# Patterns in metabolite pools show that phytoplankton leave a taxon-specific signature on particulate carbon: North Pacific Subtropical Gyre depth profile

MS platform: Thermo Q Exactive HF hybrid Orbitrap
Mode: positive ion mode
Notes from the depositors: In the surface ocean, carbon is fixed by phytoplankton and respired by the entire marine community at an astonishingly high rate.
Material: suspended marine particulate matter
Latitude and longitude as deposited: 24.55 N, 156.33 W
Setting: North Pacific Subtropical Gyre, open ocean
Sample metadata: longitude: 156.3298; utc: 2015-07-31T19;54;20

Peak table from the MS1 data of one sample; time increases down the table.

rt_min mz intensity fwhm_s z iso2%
1.32 124.034 7.9e4 2 - -
1.32 290.086 9.6e4 2 - -
1.32 107.086 5.0e4 50 - -
1.32 199.094 3.1e4 3 - -
1.33 311.124 2.0e5 4 1 -
1.33 201.110 1.4e5 5 - -
1.33 268.104 1.2e5 2 - -
1.33 169.067 3.1e4 6 - -
1.33 231.121 9.1e4 3 - -
1.33 246.055 4.5e4 2 - -
1.33 223.108 4.3e4 2 - -
1.33 288.192 3.9e4 6 - -
1.34 201.147 1.7e5 3 - -
1.34 288.203 7.3e4 3 - -
1.34 211.132 3.8e4 2 - -
1.35 116.017 4.0e5 3 - -
1.35 232.155 1.4e5 5 - -
1.35 321.152 5.3e4 4 - -
1.35 269.635 4.2e4 2 - -
1.36 394.717 3.0e4 2 - -
1.36 265.080 5.3e4 2 - -
1.36 204.160 4.4e4 2 - -
1.37 127.051 2.5e5 3 - -
1.37 289.126 1.5e5 3 - -
1.37 279.084 6.5e4 4 - -
1.37 311.073 4.8e4 2 - -
1.37 174.064 4.1e4 2 - -
1.37 208.134 3.6e4 4 - -
1.37 223.058 3.6e4 3 - -
1.37 118.069 3.4e4 1 - -
1.37 323.039 3.3e4 2 - -
1.37 226.137 8.3e4 2 - -
1.37 424.172 3.7e4 2 - -
1.37 239.092 3.5e4 2 - -
1.38 115.076 7.3e4 15 - -
1.38 178.073 6.7e4 2 - -
1.38 102.536 3.3e4 13 - -
1.38 213.284 3.2e4 4 - -
1.38 164.137 3.1e4 7 - -
1.38 171.006 3.1e4 5 - -
1.38 170.041 3.0e4 24 - -
1.38 193.063 2.9e4 10 - -
1.39 288.142 3.3e5 2 1 -
1.39 266.160 1.5e5 2 - -
1.39 229.671 4.3e4 3 - -
1.39 281.840 3.8e4 3 - -
1.40 237.124 8.1e4 4 - -
1.40 211.132 4.5e4 2 - -
1.41 375.224 6.0e4 4 - -
1.42 229.658 7.0e4 3 - -
1.43 157.086 3.6e4 31 - -
1.44 152.042 3.0e4 7 - -
1.44 365.727 5.4e4 2 - -
1.44 169.067 3.5e4 2 - -
1.45 183.099 1.2e5 4 - -
1.45 161.117 3.3e4 4 - -
1.46 123.056 1.5e5 3 - -
1.46 109.029 3.8e4 13 - -
1.46 170.081 8.4e4 5 - -
1.47 246.037 1.2e5 2 - -
1.47 216.096 1.1e5 15 - -
1.47 230.060 1.0e5 2 - -
1.47 267.656 7.6e4 3 - -
1.47 172.590 6.2e4 2 - -
1.47 226.137 4.6e4 6 - -
1.47 213.284 3.6e4 5 - -
1.47 263.050 3.0e4 29 - -
1.49 253.119 6.6e4 4 - -
1.50 204.137 8.4e4 3 - -
1.50 231.121 2.0e5 2 - -
1.50 209.139 4.7e4 2 - -
1.50 229.155 4.5e4 8 - -
1.50 260.197 3.2e4 4 - -
1.50 135.081 2.9e4 14 - -
1.51 123.056 1.2e5 4 - -
1.51 180.575 7.4e4 21 - -
1.51 214.115 3.9e4 4 - -
1.51 180.136 3.4e4 3 - -
1.51 139.123 2.9e4 2 - -
1.52 223.108 7.5e4 4 - -
1.53 201.110 1.2e5 2 - -
1.53 181.128 4.8e4 2 - -
1.53 196.097 1.1e5 2 - -
1.53 179.071 5.5e4 2 - -
1.53 137.060 5.2e4 7 - -
1.53 280.130 3.2e4 5 - -
1.53 169.066 3.1e4 4 - -
1.54 214.900 3.3e4 5 - -
1.54 167.549 3.3e4 13 - -
1.54 232.647 3.1e4 2 - -
1.54 150.092 3.0e4 3 - -
1.54 155.994 3.0e4 19 - -
1.55 196.083 1.3e5 2 - -
1.56 231.171 1.6e5 6 - -
1.56 229.105 1.6e5 3 - -
1.56 303.105 1.1e5 7 - -
1.56 185.079 4.1e4 3 - -
1.56 273.187 3.5e4 2 - -
1.57 265.669 5.8e4 3 - -
1.57 245.100 5.4e4 3 - -
1.57 110.522 4.1e4 12 - -
1.58 117.055 1.8e5 3 - -
1.58 171.099 1.4e5 3 - -
1.59 286.692 6.9e4 3 - -
1.59 112.018 3.4e4 4 - -
1.59 217.092 3.1e4 2 - -
1.59 155.993 2.9e4 3 - -
1.60 145.061 1.8e5 7 - -
1.60 185.024 4.1e4 33 - -
1.60 273.095 4.0e4 3 - -
1.60 153.049 8.3e4 4 - -
1.60 260.197 4.4e4 3 - -
1.61 204.137 1.2e5 3 2 -
1.61 344.192 4.4e4 5 - -
1.61 137.988 3.0e4 7 - -
1.61 137.108 2.9e4 6 - -
1.61 305.100 3.4e5 3 1 -
1.61 99.045 2.5e5 4 - -
1.61 310.186 8.9e4 3 - -
1.61 321.116 7.5e4 3 - -
1.61 161.081 7.0e4 3 - -
1.61 311.108 6.1e4 3 - -
1.61 225.110 3.8e4 13 - -
1.61 222.658 3.3e4 37 - -
1.62 347.132 7.5e4 3 - -
1.62 287.110 4.8e4 4 - -
1.62 300.166 4.4e4 2 - -
1.62 321.131 3.9e4 2 - -
1.62 343.546 3.4e4 2 - -
1.62 170.047 3.3e4 6 - -
1.62 169.067 3.3e4 8 - -
1.62 102.536 2.9e4 12 - -
1.62 283.175 3.3e5 3 1 30
1.62 328.233 1.8e5 3 1 -
1.62 300.202 1.7e5 3 - -
1.62 237.124 8.1e4 4 - -
1.62 157.086 3.9e4 6 - -
1.62 133.086 3.0e4 10 - -
1.63 194.068 2.6e5 3 - -
1.64 316.198 3.6e4 2 - -
1.64 365.217 3.6e4 2 - -
1.64 247.653 3.4e4 3 - -
1.64 136.062 3.5e5 39 - -
1.64 123.056 1.5e5 20 - -
1.64 127.051 1.2e5 12 - -
1.65 319.137 1.3e5 3 - -
1.65 180.575 6.0e4 3 - -
1.65 267.135 4.1e4 5 - -
1.66 349.147 6.9e4 5 - -
1.66 219.123 4.3e4 2 - -
1.66 272.172 3.0e4 3 - -
1.67 259.116 2.4e5 4 - -
1.67 249.674 1.1e5 3 2 -
1.67 302.197 8.5e4 3 - -
1.67 214.900 3.0e4 1 - -
1.68 303.142 4.8e4 2 - -
1.69 316.690 8.3e4 4 - -
1.69 214.115 4.2e4 17 - -
1.69 157.086 3.6e4 4 - -
1.69 295.129 3.1e5 6 1 -
1.69 281.150 6.0e4 4 - -
1.70 102.092 3.3e5 8 - -
1.70 213.110 7.0e4 4 - -
1.71 180.575 4.6e4 5 - -
1.71 118.069 4.4e4 5 - -
1.71 317.111 3.6e4 3 - -
1.71 258.170 3.5e4 3 - -
1.72 222.663 3.7e4 2 - -
1.74 294.182 9.1e4 3 - -
1.74 245.136 6.5e4 6 - -
1.74 216.634 3.4e4 2 - -
1.74 407.266 3.1e4 2 - -
1.74 155.993 2.9e4 6 - -
1.74 204.137 2.5e5 3 2 -
1.75 127.050 9.4e4 5 - -
1.75 180.574 3.9e4 7 - -
1.75 216.096 1.0e5 17 - -
1.75 134.064 4.9e4 6 - -
1.76 375.185 2.9e4 2 - -
1.76 333.192 2.9e4 2 - -
1.78 218.139 5.7e4 4 - -
1.78 215.125 4.0e5 5 1 -
1.78 127.050 8.8e4 12 - -
1.78 229.126 5.9e4 3 - -
1.79 330.208 3.3e4 2 - -
1.80 157.086 3.6e4 6 - -
1.82 144.138 3.3e4 5 - -
1.82 162.149 3.9e4 2 - -
1.82 214.900 3.5e4 10 - -
1.83 213.284 3.9e4 10 - -
1.83 131.156 3.3e4 2 - -
1.83 155.993 3.2e4 6 - -
1.84 246.170 2.8e5 3 1 -
1.84 210.998 6.6e4 8 - -
1.84 147.540 3.1e4 4 - -
1.85 180.575 5.0e4 8 - -
1.85 167.068 2.9e4 6 - -
1.85 293.190 1.5e5 4 2 -
1.85 493.276 3.8e4 3 - -
1.86 214.064 4.1e4 6 - -
